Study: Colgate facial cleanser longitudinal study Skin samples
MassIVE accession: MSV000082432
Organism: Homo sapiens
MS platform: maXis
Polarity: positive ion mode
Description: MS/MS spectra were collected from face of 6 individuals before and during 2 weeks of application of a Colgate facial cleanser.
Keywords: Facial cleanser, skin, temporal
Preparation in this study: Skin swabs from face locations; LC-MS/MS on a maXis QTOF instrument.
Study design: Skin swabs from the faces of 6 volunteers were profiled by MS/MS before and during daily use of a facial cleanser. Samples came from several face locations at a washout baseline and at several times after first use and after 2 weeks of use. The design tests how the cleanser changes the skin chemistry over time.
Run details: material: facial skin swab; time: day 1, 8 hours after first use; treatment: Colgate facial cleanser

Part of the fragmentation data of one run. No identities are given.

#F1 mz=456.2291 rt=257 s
113.099	53
122.107	44
125.105	50
139.075	37
173.129	41
180.135	43
184.106	36
211.094	176
212.100	67
221.157	35
227.132	38
233.074	37
239.127	744
240.127	66
245.138	107
253.142	36
267.122	238
267.152	47
398.246	35
421.224	46
439.299	47
456.230	999

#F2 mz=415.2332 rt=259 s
94.076	143
97.102	218
99.041	167
103.058	159
109.067	196
112.084	157
125.094	200
151.113	149
153.091	167
167.076	287
171.101	271
181.053	390
181.123	157
187.091	202
189.109	243
191.069	183
227.131	198
235.212	141
379.248	194
380.300	139
397.250	200
415.238	999

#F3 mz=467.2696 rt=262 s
95.049	121
99.043	234
121.040	180
127.077	118
155.105	112
173.127	123
181.051	183
183.101	142
199.103	123
205.124	102
217.160	102
251.124	294
266.142	105
275.070	104
283.169	129
381.239	110
435.263	245
448.199	107
449.259	172
465.251	298
465.333	115
467.264	999

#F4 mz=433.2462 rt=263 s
99.048	99
125.091	98
143.108	109
152.121	107
163.113	107
173.099	104
183.064	110
189.112	294
227.130	689
239.122	92
245.140	647
249.156	134
268.177	113
378.248	90
397.228	246
415.232	999
416.235	230
417.234	103
417.252	112
431.196	107
431.242	125
431.281	92

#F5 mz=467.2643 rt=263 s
83.042	313
111.070	279
125.096	287
131.087	294
167.064	328
191.112	486
223.102	287
237.087	392
239.158	347
249.149	260
275.212	317
286.186	264
311.230	264
353.217	302
359.223	283
430.265	339
435.274	667
451.299	317
465.171	381
465.236	761
465.282	728
467.262	999

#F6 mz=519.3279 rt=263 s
105.043	98
106.075	102
117.094	102
153.094	187
158.091	129
195.097	99
211.177	109
213.092	100
217.146	102
239.085	98
239.124	102
277.184	149
293.177	170
317.224	102
320.157	100
370.112	143
377.200	110
401.237	126
501.312	128
517.261	118
517.312	296
519.332	999

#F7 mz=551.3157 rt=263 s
107.053	214
171.096	222
175.078	235
177.088	340
184.072	438
193.081	208
211.080	227
225.112	337
227.124	233
232.183	279
291.156	208
292.173	208
295.155	227
323.203	238
347.184	230
533.318	287
535.336	266
548.298	578
548.391	230
549.316	939
549.381	241
551.314	999

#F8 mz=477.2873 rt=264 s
85.065	183
95.052	251
95.084	159
121.097	168
142.076	236
143.109	274
179.104	202
189.114	306
211.137	183
216.135	165
227.135	313
245.135	195
347.207	170
393.239	181
422.252	177
437.220	163
439.292	170
443.275	190
443.315	190
457.256	186
459.264	356
475.273	999

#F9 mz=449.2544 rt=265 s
95.047	120
101.062	174
121.041	169
121.102	127
167.109	187
179.076	135
180.069	159
193.126	135
193.158	120
199.140	124
201.124	126
205.081	127
209.115	120
215.136	165
219.103	178
283.063	139
405.200	141
412.280	129
433.254	167
447.248	172
447.269	204
449.259	999

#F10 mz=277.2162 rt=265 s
85.065	624
91.055	727
101.059	595
107.084	558
108.088	500
121.092	382
135.085	573
149.131	419
151.082	455
166.095	492
175.113	382
180.091	433
181.057	558
183.115	536
185.112	609
191.179	507
214.157	441
218.110	426
259.172	918
260.210	779
261.177	646
277.219	999

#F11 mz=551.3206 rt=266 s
101.060	235
163.070	238
177.057	278
184.073	419
185.130	268
206.097	271
227.131	258
229.083	251
237.149	399
327.178	319
346.178	282
359.155	332
377.171	292
407.202	282
434.228	258
475.301	238
479.304	248
508.294	245
548.285	278
548.387	241
549.298	999
551.327	868

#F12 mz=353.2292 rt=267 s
93.068	100
99.045	75
109.058	62
115.074	53
117.073	52
123.116	57
173.093	49
175.108	70
184.134	63
190.099	49
207.132	48
231.137	72
244.115	49
249.143	96
263.167	66
299.211	71
333.195	82
335.281	51
336.253	48
337.206	49
351.210	269
353.229	999

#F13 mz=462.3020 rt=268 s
97.062	502
99.080	399
119.088	459
137.061	583
143.081	437
184.109	546
197.119	416
204.109	497
209.118	632
213.107	410
237.118	416
253.140	600
279.180	491
295.187	410
405.235	416
407.138	491
409.254	535
425.257	999
427.270	734
427.313	410
428.277	670
429.302	454

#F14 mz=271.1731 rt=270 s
111.079	104
123.118	113
127.113	47
158.994	104
181.089	124
189.099	105
189.168	133
202.148	48
207.177	53
209.152	85
213.095	91
237.185	99
253.144	48
253.200	67
253.725	47
255.152	76
255.240	83
269.131	111
271.170	999

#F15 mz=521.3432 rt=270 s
99.082	117
127.075	100
143.109	105
147.079	112
161.093	85
167.074	98
175.099	144
184.078	107
217.140	134
221.117	125
223.101	89
245.136	154
245.181	87
251.122	92
293.178	103
405.185	87
503.332	221
504.323	92
518.290	134
519.220	129
519.306	698
521.346	999

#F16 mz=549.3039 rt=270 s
133.090	204
139.051	238
141.123	209
171.138	194
175.075	188
184.069	298
235.170	199
249.151	207
287.106	212
290.213	259
308.224	267
321.947	235
324.155	188
335.181	301
349.202	235
409.223	191
497.299	201
511.329	324
546.336	316
547.288	327
547.365	622
549.296	999

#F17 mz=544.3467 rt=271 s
97.066	446
114.092	361
123.080	333
137.068	385
143.107	586
155.112	441
165.131	563
189.124	342
193.084	394
233.149	361
251.156	408
297.166	333
321.190	483
373.239	338
383.269	361
427.268	352
489.350	596
493.312	624
509.307	999
528.323	427
536.241	338
541.276	530

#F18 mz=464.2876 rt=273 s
105.072	719
143.112	767
179.104	719
217.146	583
227.126	711
233.158	671
239.123	679
250.119	655
256.135	511
266.147	495
300.086	559
337.177	575
363.279	895
370.234	607
402.249	551
426.259	871
427.233	775
428.313	607
429.238	575
445.283	567
445.313	631
462.257	999

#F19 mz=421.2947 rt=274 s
99.076	45
109.067	37
127.111	36
167.075	36
173.083	35
173.136	81
177.061	33
217.140	44
219.105	37
225.171	33
233.135	35
240.233	39
241.234	39
247.176	51
263.121	33
360.207	40
362.236	35
403.237	34
416.290	33
419.238	93
419.280	141
421.293	999

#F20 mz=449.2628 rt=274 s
95.048	79
99.041	79
183.114	85
193.126	167
208.105	82
245.140	134
255.132	77
297.190	83
331.183	90
337.190	77
389.127	116
392.178	80
411.233	76
413.256	78
429.246	222
430.236	103
431.249	113
434.276	79
447.230	216
447.270	254
447.321	91
449.262	999

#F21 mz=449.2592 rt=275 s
151.074	109
162.111	90
191.104	135
193.092	115
193.122	107
230.084	94
232.151	90
241.146	208
245.146	109
285.102	92
303.155	100
394.281	92
411.231	129
413.253	103
417.267	104
429.250	209
430.260	120
431.256	248
447.224	143
447.247	218
447.280	99
449.261	999

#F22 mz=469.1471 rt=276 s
95.087	50
160.136	35
165.128	75
193.087	43
195.102	34
197.127	46
207.181	38
235.060	42
269.155	35
286.174	39
291.180	34
309.161	38
311.193	37
385.688	34
417.260	56
435.273	58
440.142	36
451.289	40
453.303	63
460.757	37
467.260	136
469.144	999

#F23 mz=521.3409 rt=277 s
93.068	144
109.065	129
121.102	89
159.119	99
165.088	81
183.102	117
191.112	105
201.131	80
207.143	188
209.119	82
231.090	92
243.119	81
282.087	96
284.166	129
333.197	85
484.228	109
502.320	92
503.335	82
504.330	119
505.310	84
519.327	807
521.345	999

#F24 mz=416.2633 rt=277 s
95.089	140
125.060	135
125.094	258
133.100	151
134.105	180
165.055	155
173.139	149
181.120	160
183.136	184
197.118	173
211.131	999
229.111	158
229.144	149
232.110	162
240.239	206
242.213	200
245.136	246
246.145	153
263.236	162
277.140	184
332.212	200
379.251	240

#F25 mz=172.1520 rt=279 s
100.075	427
114.092	252
116.056	248
128.111	341
129.110	410
130.965	252
135.081	324
142.123	435
153.092	171
155.144	410
156.134	145
170.152	312
172.150	999

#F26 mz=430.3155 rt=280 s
95.050	241
125.096	296
173.130	200
176.084	200
189.130	262
191.147	238
221.154	347
227.132	251
240.231	435
244.160	204
273.183	251
289.093	204
296.235	275
353.234	323
377.268	340
378.274	313
393.266	289
395.198	211
395.276	999
396.292	394
413.250	323
430.319	720

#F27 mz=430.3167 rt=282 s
127.075	127
169.128	127
183.103	171
191.141	145
221.157	173
239.163	162
241.165	163
243.123	143
243.158	270
245.137	434
265.175	175
280.215	127
291.196	158
349.114	417
360.269	148
377.259	231
393.256	275
394.269	163
395.281	753
396.280	142
413.250	399
430.316	999

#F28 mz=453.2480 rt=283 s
95.087	152
113.061	163
123.042	166
165.086	179
171.103	250
175.151	198
182.060	149
185.100	179
201.112	166
203.172	157
213.151	247
245.155	206
267.156	160
287.168	212
317.212	152
322.139	163
331.168	157
343.704	277
433.277	310
437.277	155
451.274	985
453.246	999

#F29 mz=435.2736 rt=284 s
107.088	93
109.101	70
121.041	65
161.058	69
165.089	92
167.110	82
173.135	69
184.078	82
213.054	67
223.127	82
227.127	101
245.140	137
263.162	67
264.162	91
274.196	70
281.137	122
305.180	69
323.237	69
399.275	82
418.274	67
433.260	339
435.274	999

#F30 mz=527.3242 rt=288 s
95.083	342
99.042	999
143.109	743
151.074	543
151.113	347
153.088	379
156.080	442
163.154	356
165.091	342
219.175	338
222.169	333
238.157	379
249.147	356
251.163	524
253.138	406
322.184	374
379.262	347
468.267	474
475.301	648
490.255	365
525.301	383
527.332	976

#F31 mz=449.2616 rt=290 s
83.046	100
83.088	96
111.082	89
119.037	105
147.113	86
206.154	95
209.115	161
227.177	100
229.134	82
245.140	93
247.154	95
249.144	103
269.169	92
281.186	90
284.191	116
415.238	220
415.283	100
431.256	327
432.257	181
447.238	190
447.255	171
449.256	999

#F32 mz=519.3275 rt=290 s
103.051	149
107.088	184
113.060	122
127.075	125
145.100	146
152.119	157
161.100	202
173.088	152
184.074	135
187.148	141
241.191	152
275.165	157
293.201	134
363.208	284
403.245	129
419.230	238
463.356	164
485.338	144
489.169	151
517.277	214
517.304	142
519.330	999

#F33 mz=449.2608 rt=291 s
145.103	120
149.092	130
154.054	106
170.130	135
174.113	123
175.072	109
192.140	128
194.160	162
217.202	137
238.129	108
267.163	114
291.148	111
307.158	113
349.245	109
371.187	108
413.277	137
430.307	109
431.255	422
433.254	109
447.241	229
447.269	336
449.263	999

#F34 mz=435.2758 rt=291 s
93.074	79
109.061	76
165.096	98
179.107	117
181.161	76
183.101	80
192.148	89
225.123	77
277.173	83
280.204	80
291.154	115
311.187	104
316.070	80
317.258	96
385.086	77
393.307	83
403.107	113
403.242	76
417.230	95
433.153	278
433.250	420
435.282	999

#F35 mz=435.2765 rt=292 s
123.045	96
171.122	166
179.112	99
187.146	94
189.093	80
210.166	80
217.141	79
261.149	85
285.274	78
294.135	96
321.154	103
357.057	81
385.097	93
387.094	85
388.080	128
403.103	411
403.246	100
417.121	126
433.148	999
433.221	113
433.262	427
435.274	496

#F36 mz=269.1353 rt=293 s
99.116	226
123.041	153
149.105	38
155.010	275
167.110	202
169.121	247
175.099	202
193.058	167
213.071	132
217.199	66
219.056	136
225.176	80
229.217	174
240.227	195
251.197	160
253.143	136
253.174	66
267.113	258
269.135	999

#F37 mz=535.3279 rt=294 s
109.068	667
121.101	328
124.116	340
143.105	543
163.145	316
173.083	304
183.140	352
184.083	436
203.135	527
210.187	292
223.095	308
248.150	392
285.155	292
333.176	412
349.237	527
501.286	316
503.284	308
516.339	300
519.334	619
533.303	831
533.388	847
535.321	999

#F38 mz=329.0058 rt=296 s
93.069	130
98.984	791
116.992	138
127.109	132
137.095	196
164.112	168
173.093	146
174.994	999
176.989	256
177.092	142
183.094	126
204.133	136
251.001	653
252.995	422
292.271	150
293.215	356
295.185	122
295.228	178
309.202	128
311.220	360
327.009	122
329.005	154

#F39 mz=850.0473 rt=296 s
155.110	99
191.148	70
197.119	103
266.927	70
280.272	72
283.160	75
287.212	74
299.935	87
316.290	96
319.936	88
466.189	90
497.285	94
523.965	72
555.387	72
563.967	144
675.995	248
678.006	74
808.006	999
809.003	226
809.045	70
848.544	90
850.051	289

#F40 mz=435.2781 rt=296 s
95.046	110
125.095	118
139.055	258
161.065	115
169.124	113
171.116	187
175.149	104
181.126	113
241.107	103
251.124	104
255.173	108
289.190	108
295.015	147
321.157	99
347.995	99
375.229	99
389.224	108
401.200	101
416.309	99
417.262	110
433.252	487
435.280	999

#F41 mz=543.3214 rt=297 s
97.068	763
99.043	687
105.067	736
143.108	728
193.122	603
195.102	700
217.052	562
219.132	534
275.128	992
279.195	715
311.190	666
328.242	694
347.261	569
395.662	590
491.297	721
505.351	624
508.337	534
509.396	583
523.328	624
523.352	694
541.325	916
543.328	999

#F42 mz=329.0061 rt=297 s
94.072	161
97.064	96
98.984	798
99.042	114
109.100	88
127.147	103
130.052	218
130.072	94
169.097	97
174.991	999
175.149	101
176.990	296
179.114	118
211.138	146
251.002	428
251.998	127
252.216	88
252.993	170
255.140	86
293.213	194
311.188	85
327.197	270

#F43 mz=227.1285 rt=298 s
109.099	166
113.064	134
137.130	227
151.107	219
167.107	97
173.131	127
184.920	140
187.145	47
191.178	119
205.015	145
209.159	388
210.149	45
210.191	124
211.106	137
227.129	999

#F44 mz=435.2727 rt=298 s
99.040	75
110.072	69
127.115	104
159.111	74
169.088	82
169.126	89
190.136	74
199.073	62
205.158	82
217.100	76
227.166	95
231.126	62
247.127	70
248.127	70
277.181	66
305.180	88
307.150	73
317.173	85
375.265	63
397.224	75
433.262	564
435.273	999

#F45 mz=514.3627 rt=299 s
97.069	108
109.099	99
128.072	90
131.085	84
143.104	89
164.116	97
165.089	100
171.138	999
172.142	121
186.113	89
234.188	98
239.208	85
243.999	97
261.147	94
287.203	86
289.211	126
462.322	149
463.331	95
477.309	84
480.334	140
497.331	399
514.358	585

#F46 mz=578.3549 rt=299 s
125.095	294
171.100	380
173.132	270
201.121	238
213.113	357
227.130	378
232.142	250
293.212	268
327.198	279
356.213	256
365.230	238
377.230	270
392.211	327
521.307	238
525.312	422
543.321	999
545.379	309
563.369	232
575.327	541
576.286	241
576.328	410
576.381	419

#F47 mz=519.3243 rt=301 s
95.088	107
108.090	117
125.099	98
184.072	91
227.133	95
239.133	134
263.166	90
264.165	91
267.151	97
319.186	96
320.147	113
331.182	125
335.186	102
359.215	100
363.224	96
403.251	163
431.248	117
501.319	93
503.340	158
517.284	273
517.315	260
519.324	999

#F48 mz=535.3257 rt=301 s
121.103	182
149.092	192
161.098	213
163.111	211
181.122	271
189.100	196
193.120	199
209.152	172
213.153	187
213.187	206
217.150	225
223.132	199
229.129	182
275.139	177
376.181	182
388.172	179
417.231	206
532.290	281
533.303	999
533.344	390
533.384	245
535.324	979

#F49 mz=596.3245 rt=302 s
109.061	124
121.103	182
165.054	347
175.115	145
177.056	187
187.148	120
233.112	134
293.216	146
301.181	111
303.084	217
317.252	157
329.105	301
351.209	118
351.242	127
369.246	999
370.246	614
465.257	122
521.287	559
593.327	267
593.357	390
594.334	183
596.316	165

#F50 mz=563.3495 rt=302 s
97.098	216
98.076	133
117.066	129
191.105	135
207.135	158
208.106	154
217.137	142
223.083	152
227.126	150
232.076	148
233.196	140
235.134	146
361.230	184
383.264	142
448.261	156
451.254	139
527.329	220
543.313	158
543.377	139
547.357	268
561.336	650
563.342	999

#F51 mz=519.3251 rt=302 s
125.100	112
130.055	101
155.083	108
159.118	113
161.134	148
165.058	161
175.078	131
183.100	175
187.109	99
193.103	130
203.138	113
223.103	98
241.120	103
249.148	115
316.274	99
329.225	103
331.171	115
403.246	179
485.289	141
517.232	101
517.314	516
519.327	999

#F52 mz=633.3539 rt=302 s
121.110	371
189.116	277
193.126	342
227.136	296
231.156	339
265.138	403
279.214	260
284.153	397
311.221	296
345.152	283
369.240	329
397.281	283
398.248	283
445.245	339
561.373	280
577.364	378
599.326	426
613.351	303
613.396	332
631.347	778
631.396	413
633.359	999

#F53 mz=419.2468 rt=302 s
97.066	298
101.064	291
129.054	578
139.112	224
165.127	242
167.103	224
171.137	259
173.129	228
183.104	596
201.113	351
202.119	351
203.018	224
219.184	273
229.146	666
237.148	228
319.229	259
355.225	673
382.217	252
383.245	449
401.218	999
402.207	228
417.254	575

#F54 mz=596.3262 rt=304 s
107.084	371
117.091	563
163.094	371
185.104	399
207.083	352
209.157	464
228.137	352
258.162	474
270.132	427
283.162	464
303.088	990
351.214	357
369.234	713
370.253	394
437.249	361
521.284	488
522.291	446
545.367	404
559.359	389
593.283	389
593.337	685
594.325	999

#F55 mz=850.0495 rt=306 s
245.931	49
246.920	40
250.921	37
291.193	39
299.178	43
317.935	52
368.977	35
431.951	41
543.958	63
544.958	32
655.968	42
675.983	112
808.005	999
809.002	151
848.447	32
850.057	322

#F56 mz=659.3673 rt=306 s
113.057	306
121.099	252
125.096	303
170.108	453
171.100	252
181.122	336
191.132	246
193.082	312
227.127	999
228.134	417
259.170	414
291.200	243
397.221	513
415.230	693
453.246	246
453.271	249
454.243	309
471.254	420
605.330	390
605.393	297
623.354	723
657.333	243

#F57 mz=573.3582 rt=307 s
107.085	322
111.087	340
123.118	390
165.090	502
179.075	479
227.125	515
243.166	350
245.143	999
247.130	394
252.182	327
267.159	569
268.198	322
276.222	403
278.228	385
284.191	479
289.146	972
290.164	372
383.258	645
399.231	569
455.266	663
539.326	358
555.355	645

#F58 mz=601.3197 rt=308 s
121.066	262
161.095	389
171.106	411
175.131	351
214.113	256
227.131	999
233.176	307
239.194	316
379.262	262
397.217	579
413.218	933
414.224	458
415.232	316
443.266	278
565.358	262
581.363	307
583.307	974
584.319	436
585.376	329
598.317	547
599.326	341
601.324	322

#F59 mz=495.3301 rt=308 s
99.046	643
159.121	913
167.108	603
175.150	735
181.122	494
191.149	689
193.125	568
201.163	500
205.115	620
207.136	539
211.132	614
221.147	517
225.127	500
247.167	609
253.145	539
257.195	539
267.150	574
291.195	586
343.215	609
476.319	660
477.294	609
493.322	999

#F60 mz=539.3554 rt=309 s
121.107	327
125.096	999
127.111	475
151.112	304
157.103	319
161.115	304
163.108	350
171.140	414
173.137	376
196.150	304
249.184	323
279.190	395
380.233	289
415.256	281
439.253	315
485.288	357
487.339	315
503.339	578
506.317	281
523.340	361
523.376	612
537.354	740

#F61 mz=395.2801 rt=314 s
97.062	121
137.056	98
155.103	128
173.020	105
183.103	106
189.084	113
227.123	119
234.204	139
275.239	124
290.245	203
296.232	111
309.140	103
333.138	276
335.307	335
336.293	113
351.149	262
357.241	132
361.238	98
377.278	141
393.227	141
393.308	999
395.277	110

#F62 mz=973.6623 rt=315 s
268.264	929
269.266	115
371.327	999
372.330	264
373.335	39

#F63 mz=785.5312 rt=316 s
143.109	64
197.126	62
233.113	60
245.243	53
264.166	66
268.263	999
269.274	141
283.158	46
291.195	56
293.142	49
351.233	57
369.192	47
370.279	59
371.325	399
372.330	96
402.282	50
469.315	57
473.298	51
503.322	54
510.230	54
713.455	47
783.438	50
